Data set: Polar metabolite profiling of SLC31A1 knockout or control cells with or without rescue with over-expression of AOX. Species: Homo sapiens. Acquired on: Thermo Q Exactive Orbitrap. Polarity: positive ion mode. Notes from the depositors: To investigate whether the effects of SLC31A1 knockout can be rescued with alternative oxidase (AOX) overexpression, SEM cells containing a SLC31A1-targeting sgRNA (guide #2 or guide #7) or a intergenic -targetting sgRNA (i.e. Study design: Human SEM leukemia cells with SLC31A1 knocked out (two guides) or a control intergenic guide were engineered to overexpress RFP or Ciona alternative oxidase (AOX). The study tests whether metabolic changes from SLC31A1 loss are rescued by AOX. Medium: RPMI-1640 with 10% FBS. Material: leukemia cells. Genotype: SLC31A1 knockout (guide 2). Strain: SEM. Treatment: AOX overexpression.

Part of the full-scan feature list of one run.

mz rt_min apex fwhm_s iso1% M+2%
695.352 1.54 1.5e5 9 - -
774.534 1.54 1.4e5 16 67 -
536.504 1.54 1.2e5 6 - -
658.289 1.54 1.2e5 13 - -
646.253 1.54 1.1e5 7 - -
84.506 1.54 1.1e5 25 - -
692.289 1.54 9.3e4 7 - -
688.259 1.54 7.6e4 6 - -
776.547 1.56 4.6e5 9 34 -
742.533 1.56 3.8e5 15 35 -
81.505 1.56 2.9e5 6 - -
190.050 1.56 2.5e5 16 - -
89.953 1.56 2.3e5 7 - -
520.508 1.56 2.1e5 13 - -
676.295 1.56 2.1e5 10 - -
820.578 1.56 1.8e5 15 54 -
672.269 1.56 1.8e5 10 - -
446.992 1.56 1.7e5 6 - -
637.301 1.56 1.2e5 7 - -
738.502 1.56 1.0e5 7 - -
80.502 1.56 9.8e4 16 - -
890.655 1.56 9.6e4 31 - -
85.170 1.56 9.4e4 9 - -
462.966 1.56 5.1e4 6 - -
854.561 1.58 4.0e5 13 67 -
780.582 1.58 3.7e5 34 45 -
87.623 1.58 3.6e5 6 - -
804.548 1.58 3.6e5 12 62 -
105.033 1.58 3.1e5 7 - -
466.174 1.58 2.8e5 9 - -
716.517 1.58 2.5e5 21 69 -
702.535 1.58 2.1e5 9 - -
392.253 1.58 1.9e5 9 - -
738.538 1.58 1.9e5 9 - -
884.607 1.58 1.9e5 12 51 -
92.732 1.58 1.8e5 15 - -
92.508 1.58 1.6e5 10 - -
764.550 1.58 1.6e5 15 52 -
88.288 1.58 1.3e5 6 - -
818.564 1.58 1.3e5 10 - -
457.303 1.58 1.2e5 15 - -
740.552 1.58 1.2e5 15 - -
825.651 1.58 1.2e5 39 - -
83.617 1.58 9.5e4 27 - -
85.505 1.58 7.7e4 12 - -
754.528 1.61 4.5e5 15 52 -
86.951 1.61 4.0e5 13 - -
84.396 1.61 3.4e5 13 - -
822.595 1.61 3.4e5 16 49 -
87.175 1.61 3.3e5 9 - -
90.177 1.61 3.0e5 18 - -
824.610 1.61 2.9e5 16 51 -
864.637 1.61 2.7e5 25 44 -
758.214 1.61 2.7e5 15 71 61
81.392 1.61 2.2e5 21 - -
87.063 1.61 2.1e5 13 - -
84.731 1.61 1.9e5 9 - -
87.287 1.61 1.7e5 15 - -
89.618 1.61 1.6e5 12 - -
502.040 1.61 1.6e5 10 - -
84.283 1.61 1.5e5 21 - -
85.398 1.61 1.5e5 7 - -
92.956 1.61 1.5e5 18 - -
415.210 1.61 1.4e5 30 - -
89.840 1.61 1.4e5 19 - -
313.321 1.61 1.4e5 10 - -
313.143 1.61 1.3e5 21 - -
728.517 1.61 1.3e5 15 72 -
82.951 1.61 1.3e5 9 - -
90.064 1.61 1.2e5 27 - -
81.170 1.61 1.2e5 13 - -
352.320 1.61 1.2e5 36 - -
714.537 1.61 1.2e5 7 - -
409.279 1.61 1.0e5 9 - -
92.844 1.61 1.0e5 10 - -
82.727 1.61 9.6e4 12 - -
369.350 1.61 9.5e4 13 - -
86.950 1.61 9.4e4 19 - -
449.348 1.61 9.3e4 9 - -
85.842 1.61 8.7e4 15 - -
89.729 1.61 8.2e4 9 - -
90.176 1.61 8.0e4 16 - -
93.068 1.61 8.0e4 10 - -
90.401 1.61 7.9e4 18 - -
81.505 1.63 4.1e5 15 - -
720.546 1.63 3.8e5 24 - -
742.570 1.63 3.6e5 13 42 -
421.316 1.63 3.1e5 10 - -
78.173 1.63 2.3e5 13 - -
329.004 1.63 2.2e5 24 - -
275.112 1.63 2.0e5 12 - -
470.067 1.63 2.0e5 15 - -
841.641 1.63 1.7e5 34 - -
78.503 1.63 1.6e5 9 - -
209.117 1.63 1.5e5 12 - -
79.840 1.63 1.5e5 22 - -
401.206 1.63 1.4e5 10 - -
778.530 1.63 1.4e5 16 59 -
77.038 1.63 1.3e5 9 - -
306.125 1.63 1.3e5 10 - -
81.618 1.63 1.3e5 16 - -
88.512 1.63 1.3e5 24 - -
692.516 1.63 1.2e5 16 - -
322.294 1.63 1.2e5 22 - -
305.268 1.63 1.1e5 9 - -
827.629 1.63 1.1e5 13 - -
293.174 1.63 1.1e5 21 - -
237.112 1.63 1.0e5 9 - -
432.236 1.63 9.8e4 27 - -
449.147 1.63 8.9e4 18 - -
81.617 1.63 8.7e4 7 - -
82.731 1.63 8.0e4 19 - -
78.614 1.63 7.9e4 9 - -
702.503 1.63 6.8e4 7 - -
84.060 1.63 6.8e4 7 - -
83.062 1.63 6.2e4 10 - -
678.499 1.66 3.0e5 16 36 -
308.279 1.66 2.4e5 12 - -
387.191 1.66 2.2e5 10 - -
291.252 1.66 1.7e5 13 - -
294.226 1.66 1.7e5 22 - -
279.159 1.66 1.7e5 16 - -
277.200 1.66 1.6e5 16 - -
664.525 1.66 1.6e5 15 - -
368.262 1.66 1.4e5 15 - -
376.095 1.66 1.3e5 21 - -
888.638 1.66 9.0e4 10 - -
800.572 1.66 8.7e4 12 - -
354.335 1.66 8.5e4 12 - -
818.635 1.66 7.8e4 45 - -
237.185 1.66 7.7e4 25 - -
79.952 1.66 6.5e4 9 - -
83.067 1.66 6.4e4 25 - -
748.570 1.68 3.6e5 33 30 -
264.159 1.68 2.7e5 12 - -
689.552 1.68 2.5e5 16 - -
327.007 1.68 2.2e5 24 - -
101.060 1.68 2.2e5 28 - -
729.585 1.68 2.0e5 12 - -
184.069 1.68 2.0e5 24 - -
354.247 1.68 1.5e5 7 - -
433.330 1.68 1.2e5 21 - -
373.174 1.68 1.1e5 24 - -
181.122 1.68 9.7e4 19 - -
255.123 1.68 9.2e4 22 - -
717.585 1.68 9.2e4 27 - -
78.174 1.71 4.3e5 18 - -
87.397 1.71 3.4e5 15 - -
760.648 1.71 2.9e5 21 - -
730.569 1.71 2.7e5 52 - -
87.175 1.71 2.4e5 6 - -
293.195 1.71 2.4e5 13 - -
87.734 1.71 2.2e5 15 - -
84.618 1.71 2.0e5 27 - -
760.634 1.71 2.0e5 19 - -
279.179 1.71 1.9e5 10 - -
384.294 1.71 1.9e5 12 - -
721.551 1.71 1.9e5 19 - -
78.285 1.71 1.8e5 16 - -
209.153 1.71 1.8e5 30 - -
87.509 1.71 1.7e5 24 - -
310.222 1.71 1.5e5 12 - -
82.955 1.71 1.4e5 13 - -
269.138 1.71 1.2e5 18 - -
826.625 1.71 1.1e5 28 - -
193.159 1.71 1.0e5 57 - -
530.288 1.71 8.9e4 6 - -
675.536 1.73 4.5e5 15 46 -
87.623 1.73 4.5e5 19 - -
840.635 1.73 3.6e5 31 - -
239.128 1.73 2.1e5 24 - -
482.323 1.73 1.5e5 12 - -
296.206 1.73 9.7e4 13 - -
167.107 1.73 8.1e4 48 - -
803.627 1.73 6.6e4 31 - -
731.601 1.76 2.3e5 31 - -
125.000 1.76 1.8e5 21 - -
326.253 1.76 1.3e5 16 - -
330.336 1.76 1.3e5 10 - -
776.602 1.76 1.3e5 48 - -
290.269 1.76 6.4e4 28 - -
358.367 1.78 2.4e5 22 - -
295.210 1.78 2.1e5 24 - -
510.391 1.78 1.8e5 13 - -
207.159 1.78 1.7e5 10 - -
393.158 1.78 1.6e5 24 - -
758.591 1.78 1.6e5 7 53 -
508.375 1.78 1.5e5 12 - -
254.211 1.78 8.0e4 21 - -
137.096 1.78 7.4e4 31 - -
200.165 1.78 6.9e4 33 - -
336.109 1.81 3.7e5 24 - -
824.646 1.81 2.4e5 30 - -
161.165 1.81 7.0e4 24 - -
892.671 1.81 6.6e4 18 - -
220.133 1.81 6.3e4 24 - -
748.607 1.83 4.4e5 49 41 -
799.632 1.83 2.5e5 45 - -
87.734 1.83 2.3e5 9 - -
192.138 1.83 1.9e5 31 - -
